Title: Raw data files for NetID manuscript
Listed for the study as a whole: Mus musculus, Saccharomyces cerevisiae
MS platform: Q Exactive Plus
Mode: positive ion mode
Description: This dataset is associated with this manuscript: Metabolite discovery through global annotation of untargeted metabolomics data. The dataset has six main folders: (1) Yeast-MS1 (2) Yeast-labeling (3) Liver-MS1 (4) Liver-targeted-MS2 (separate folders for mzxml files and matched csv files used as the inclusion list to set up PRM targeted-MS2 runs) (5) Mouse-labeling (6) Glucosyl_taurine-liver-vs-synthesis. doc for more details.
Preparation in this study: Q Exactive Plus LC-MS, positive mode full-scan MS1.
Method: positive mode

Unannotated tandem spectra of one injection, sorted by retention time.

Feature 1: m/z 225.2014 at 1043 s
61.059 33
62.982 13
74.079 100
87.996 10
117.104 6
121.087 27
135.114 14
164.067 26
181.139 9
182.078 22

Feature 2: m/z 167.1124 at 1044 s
81.045 90
81.070 58
93.070 67
107.085 85
109.065 55
119.090 55
121.016 100
121.076 78
122.071 72
149.071 66

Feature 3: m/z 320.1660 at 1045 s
80.024 28
81.070 16
83.085 13
84.081 14
88.058 17
96.995 13
109.065 34
137.060 14
141.078 15
154.086 100

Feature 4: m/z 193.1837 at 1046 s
72.081 17
74.079 23
76.094 16
83.060 22
88.094 100
89.070 24
90.110 17
117.120 16
128.099 15
134.081 32

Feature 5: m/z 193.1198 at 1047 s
72.081 24
74.079 21
76.094 17
83.060 21
88.094 100
89.070 23
90.110 19
115.054 14
117.120 19
134.081 29

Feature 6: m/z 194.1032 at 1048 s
58.065 23
85.084 4
86.087 5
89.097 6
107.049 12
118.032 6
135.044 100
148.112 8
176.070 3
176.107 5

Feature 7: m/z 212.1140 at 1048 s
72.081 24
89.097 32
91.054 74
107.086 19
108.081 100
109.065 20
124.112 23
126.091 46
130.123 31
154.086 68

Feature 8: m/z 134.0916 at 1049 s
74.059 8
81.070 21
86.096 100
87.054 15
87.074 14
87.082 25
87.091 12
88.094 15
107.060 13
116.107 8

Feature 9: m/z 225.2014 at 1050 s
61.059 35
62.982 19
74.079 100
87.996 14
117.104 6
121.087 29
135.114 14
164.067 36
181.139 9
182.078 33

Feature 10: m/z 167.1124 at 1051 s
81.045 99
81.070 62
93.070 75
107.085 97
121.016 100
121.076 69
122.071 77
139.027 72
149.026 73
149.071 88

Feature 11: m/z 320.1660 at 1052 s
74.079 20
80.024 27
81.070 19
88.058 16
96.995 17
109.065 35
126.091 13
137.060 14
141.078 17
154.086 100

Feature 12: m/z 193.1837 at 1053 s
72.081 26
74.079 26
76.094 18
83.060 27
88.076 24
88.094 100
89.070 30
90.110 18
128.099 17
134.081 33

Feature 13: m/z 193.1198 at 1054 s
72.081 27
74.079 27
83.060 24
85.084 17
88.076 18
88.094 100
89.070 26
115.054 16
117.120 17
134.081 32

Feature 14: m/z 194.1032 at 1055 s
58.065 24
85.084 7
86.087 8
89.097 5
107.049 12
118.032 8
135.044 100
148.112 7
176.070 3
176.107 5

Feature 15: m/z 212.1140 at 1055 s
72.081 20
89.098 30
91.054 59
95.085 20
108.081 100
109.065 18
124.112 24
126.091 59
130.123 43
154.086 60

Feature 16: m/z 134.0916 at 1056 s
81.070 24
86.096 100
87.054 15
87.074 16
87.082 20
87.091 13
88.058 8
88.094 11
107.060 14
116.107 8

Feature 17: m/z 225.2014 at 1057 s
61.059 32
62.982 24
74.079 100
87.996 17
117.104 6
121.087 27
135.114 13
164.067 45
181.139 8
182.078 36

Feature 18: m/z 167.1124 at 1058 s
79.054 57
81.045 86
93.070 69
107.085 100
109.065 58
121.016 98
121.076 64
122.071 70
149.026 72
149.071 73

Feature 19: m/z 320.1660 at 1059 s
74.079 24
80.024 27
81.070 35
83.085 15
88.058 33
89.097 16
96.995 17
109.065 25
137.060 19
154.086 100

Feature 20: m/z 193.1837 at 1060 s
72.081 33
74.078 33
83.060 26
88.076 21
88.094 100
89.070 27
115.054 17
117.120 17
128.099 19
134.081 44

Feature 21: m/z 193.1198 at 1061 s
72.081 26
74.079 24
76.094 18
83.060 22
88.076 28
88.094 100
89.070 22
115.054 20
128.099 19
134.081 46

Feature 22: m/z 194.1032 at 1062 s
58.065 24
85.084 5
86.087 5
107.049 12
118.032 7
135.044 100
148.112 8
149.060 3
176.070 4
176.107 5

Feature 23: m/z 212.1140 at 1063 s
72.081 20
89.097 29
91.054 71
95.085 19
108.081 100
124.112 19
126.091 46
130.123 21
136.076 18
154.086 71

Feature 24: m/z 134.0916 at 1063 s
81.070 26
86.096 100
87.054 14
87.074 14
87.082 22
87.091 8
88.058 8
88.094 8
107.060 16
116.107 10

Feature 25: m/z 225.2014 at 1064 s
61.059 35
62.982 27
74.079 100
87.996 19
104.071 8
121.087 27
135.114 14
164.067 47
181.139 8
182.078 40

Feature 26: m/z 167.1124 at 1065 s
81.045 100
88.094 96
93.070 55
107.086 85
121.016 79
121.076 68
122.071 65
139.027 62
149.026 65
149.071 63

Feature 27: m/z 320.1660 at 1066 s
80.024 40
81.070 19
84.081 16
88.058 23
96.995 16
109.065 41
126.091 18
127.075 15
128.953 17
154.086 100

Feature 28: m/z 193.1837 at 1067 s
72.081 37
73.084 16
74.079 28
83.060 36
88.076 29
88.094 100
89.070 23
115.054 18
128.099 21
134.081 41

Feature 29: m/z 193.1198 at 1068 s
72.081 35
74.079 39
83.060 38
88.076 25
88.094 100
89.070 26
107.085 20
115.054 20
128.099 22
134.081 53

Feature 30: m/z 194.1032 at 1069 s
58.065 23
85.084 3
89.098 4
107.049 11
118.032 9
135.044 100
148.112 7
149.060 3
176.070 3
176.107 5
